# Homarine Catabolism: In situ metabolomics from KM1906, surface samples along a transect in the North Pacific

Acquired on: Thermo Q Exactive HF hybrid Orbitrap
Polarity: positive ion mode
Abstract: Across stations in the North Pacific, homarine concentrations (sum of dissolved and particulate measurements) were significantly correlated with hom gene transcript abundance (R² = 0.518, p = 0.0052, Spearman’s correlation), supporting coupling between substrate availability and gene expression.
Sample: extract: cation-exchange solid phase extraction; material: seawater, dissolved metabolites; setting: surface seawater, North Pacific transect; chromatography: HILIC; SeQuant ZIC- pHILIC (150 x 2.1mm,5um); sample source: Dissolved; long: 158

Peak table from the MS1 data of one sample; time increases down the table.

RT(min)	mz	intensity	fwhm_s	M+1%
20.27	142.061	4.6e4	205	-
20.27	209.154	2.5e4	10	-
20.27	300.928	1.9e4	10	-
20.27	172.116	1.7e4	17	-
20.29	139.112	3.5e4	74	-
20.29	492.324	2.0e4	38	-
20.29	115.050	1.9e4	65	-
20.29	151.097	1.6e4	25	-
20.30	159.030	7.0e4	142	-
20.30	186.185	2.1e4	54	-
20.30	188.948	1.9e4	78	-
20.30	150.091	1.6e4	11	-
20.30	180.102	1.5e4	17	-
20.30	381.880	1.5e4	23	-
20.32	392.960	2.1e4	48	-
20.32	367.094	1.8e4	9	-
20.32	299.943	1.6e4	18	-
20.32	178.123	1.5e4	52	-
20.32	120.072	1.5e4	11	-
20.32	421.873	1.5e4	16	-
20.33	164.971	1.8e4	112	-
20.33	159.149	1.8e4	71	-
20.33	302.882	1.6e4	24	-
20.36	318.900	2.1e4	62	-
20.36	101.079	1.7e4	9	-
20.39	473.897	1.8e4	38	-
20.39	99.044	1.6e4	28	-
20.41	168.123	1.6e4	11	-
20.41	128.082	1.5e4	30	-
20.46	276.921	1.6e4	17	-
20.47	115.095	4.7e4	397	-
20.47	126.091	1.5e4	21	-
20.49	265.177	2.0e4	44	-
20.49	210.930	1.7e4	91	-
20.50	124.041	2.1e4	40	-
20.50	197.153	1.5e4	46	-
20.52	151.112	3.3e4	130	-
20.52	227.250	2.0e4	30	-
20.53	167.107	3.9e4	117	-
20.53	420.332	2.2e4	49	-
20.53	209.154	2.1e4	67	-
20.53	195.122	1.9e4	35	-
20.53	440.906	1.8e4	34	-
20.53	232.114	1.7e4	12	-
20.53	234.116	1.6e4	20	-
20.53	227.201	1.6e4	11	-
20.55	171.102	2.8e4	60	-
20.55	274.936	2.0e4	15	-
20.55	111.044	1.9e4	82	-
20.55	380.859	1.9e4	21	-
20.55	153.127	1.9e4	75	-
20.55	157.086	1.9e4	60	-
20.55	146.926	1.8e4	18	-
20.55	105.070	1.7e4	44	-
20.55	266.915	1.5e4	25	-
20.57	261.121	2.0e4	57	-
20.57	130.065	1.6e4	17	-
20.57	149.117	1.5e4	14	-
20.58	185.154	2.2e4	94	-
20.58	130.958	1.9e4	92	-
20.58	240.142	1.7e4	43	-
20.60	174.113	2.3e4	13	-
20.60	358.918	1.8e4	28	-
20.60	560.814	1.8e4	20	-
20.60	136.076	1.6e4	42	-
20.60	216.159	1.5e4	41	-
20.61	230.085	3.5e4	209	-
20.61	213.278	2.2e4	64	-
20.61	179.064	1.7e4	18	-
20.61	135.117	1.6e4	16	-
20.61	383.876	1.5e4	28	-
20.63	214.905	1.9e4	142	-
20.63	206.140	1.5e4	8	-
20.63	239.932	1.5e4	22	-
20.64	304.248	3.4e4	89	-
20.64	107.086	3.3e4	221	-
20.64	197.017	2.3e4	60	-
20.64	173.081	1.7e4	34	-
20.64	140.107	1.5e4	15	-
20.66	95.086	4.8e4	228	-
20.66	153.091	3.4e4	109	-
20.66	188.128	2.1e4	38	-
20.66	475.893	1.8e4	9	-
20.66	135.067	1.7e4	32	-
20.66	300.928	1.7e4	51	-
20.67	230.065	4.0e4	147	-
20.67	170.118	1.5e4	18	-
20.67	125.060	1.5e4	15	-
20.69	226.904	1.8e4	78	-
20.69	198.950	1.7e4	38	-
20.69	117.066	1.6e4	50	-
20.71	311.945	1.8e4	25	-
20.71	210.196	1.7e4	7	-
20.71	211.169	1.5e4	15	-
20.74	172.116	1.9e4	16	-
20.75	236.113	5.2e4	353	-
20.77	101.079	1.6e4	29	-
20.77	109.076	1.6e4	7	-
20.77	180.102	1.5e4	5	-
20.78	274.937	2.1e4	15	-
20.78	496.872	1.6e4	7	-
20.80	159.022	1.7e4	11	-
20.81	195.088	1.8e4	37	-
20.83	217.107	4.5e4	147	-
20.83	109.101	4.2e4	196	-
20.83	125.096	2.8e4	92	-
20.83	135.081	1.7e4	27	-
20.84	127.075	3.3e4	44	-
20.84	164.107	1.6e4	21	-
20.84	97.051	1.5e4	26	-
20.86	195.138	1.5e4	62	-
20.88	211.062	1.7e4	43	-
20.89	100.025	1.8e4	73	-
20.89	227.253	1.7e4	7	-
20.89	127.087	1.7e4	30	-
20.89	213.077	1.6e4	15	-
20.89	170.154	1.6e4	72	-
20.91	124.042	2.3e4	34	-
20.91	156.991	1.9e4	65	-
20.91	242.914	1.6e4	38	-
20.91	103.087	1.6e4	10	-
20.91	362.928	1.5e4	15	-
20.92	373.947	1.9e4	30	-
20.94	462.147	1.8e4	106	-
20.94	198.950	1.8e4	28	-
20.94	233.122	1.8e4	43	-
20.94	72.045	1.6e4	70	-
20.94	128.082	1.6e4	8	-
20.97	355.368	1.9e4	21	-
20.98	60.058	1.8e4	67	-
20.98	108.045	1.7e4	18	-
21.00	151.097	2.2e4	20	-
21.00	149.117	1.7e4	13	-
21.00	421.873	1.6e4	11	-
21.00	302.881	1.6e4	32	-
21.02	181.122	3.3e4	103	-
21.02	227.250	2.0e4	41	-
21.02	99.045	1.9e4	29	-
21.02	300.977	1.6e4	8	-
21.02	137.096	1.5e4	16	-
21.03	492.324	2.0e4	17	-
21.03	171.959	1.5e4	15	-
21.03	165.091	1.5e4	14	-
21.05	338.870	2.3e4	23	-
21.05	158.118	1.9e4	33	-
21.05	280.911	1.8e4	21	-
21.05	416.373	1.5e4	15	-
21.06	367.094	1.5e4	10	-
21.08	138.091	1.9e4	43	-
21.08	126.091	1.6e4	22	-
21.08	129.066	1.5e4	21	-
21.08	67.042	1.5e4	58	-
21.09	185.117	2.4e4	107	-
21.11	169.086	2.2e4	53	-
21.11	140.107	1.6e4	16	-
21.11	440.906	1.5e4	19	-
21.12	552.871	1.9e4	45	-
21.12	130.065	1.5e4	33	-
21.12	119.062	1.5e4	9	-
21.14	380.859	1.8e4	73	-
21.14	84.045	1.5e4	11	-
21.14	213.185	1.5e4	26	-
21.17	183.138	1.6e4	21	-
21.19	181.939	2.5e4	24	-
21.19	298.902	2.5e4	133	-
21.19	294.972	2.3e4	133	-
21.19	276.921	1.7e4	37	-
21.19	414.837	1.7e4	16	-
21.19	259.916	1.7e4	20	-
21.19	211.170	1.6e4	8	-
21.20	536.166	2.2e4	53	-
21.22	139.075	2.4e4	99	-
21.22	228.105	2.2e4	54	-
21.22	475.893	2.0e4	51	-
21.22	197.154	1.6e4	17	-
21.23	336.860	1.9e4	30	-
21.25	102.055	1.6e4	28	-
21.26	72.045	1.8e4	16	-
21.26	526.884	1.8e4	12	-
21.30	93.070	2.2e4	117	-
21.30	144.081	1.7e4	23	-
21.30	336.326	1.6e4	15	-
21.31	304.937	1.8e4	108	-
21.31	105.070	1.6e4	9	-
21.31	230.140	1.5e4	50	-
21.33	402.884	3.7e4	27	-
21.33	188.948	1.7e4	12	-
21.33	179.064	1.6e4	10	-
21.33	477.869	1.6e4	8	-
21.33	453.881	1.5e4	21	-
21.34	239.932	1.8e4	18	-
21.34	200.968	1.7e4	41	-
21.34	261.121	1.6e4	15	-
21.34	165.068	1.5e4	11	-
21.34	104.107	1.5e4	36	-
21.36	152.128	2.0e4	42	-
21.36	302.882	1.6e4	26	-
21.38	335.978	2.1e4	57	-
21.38	213.278	1.7e4	20	-
21.39	124.041	2.5e4	28	-
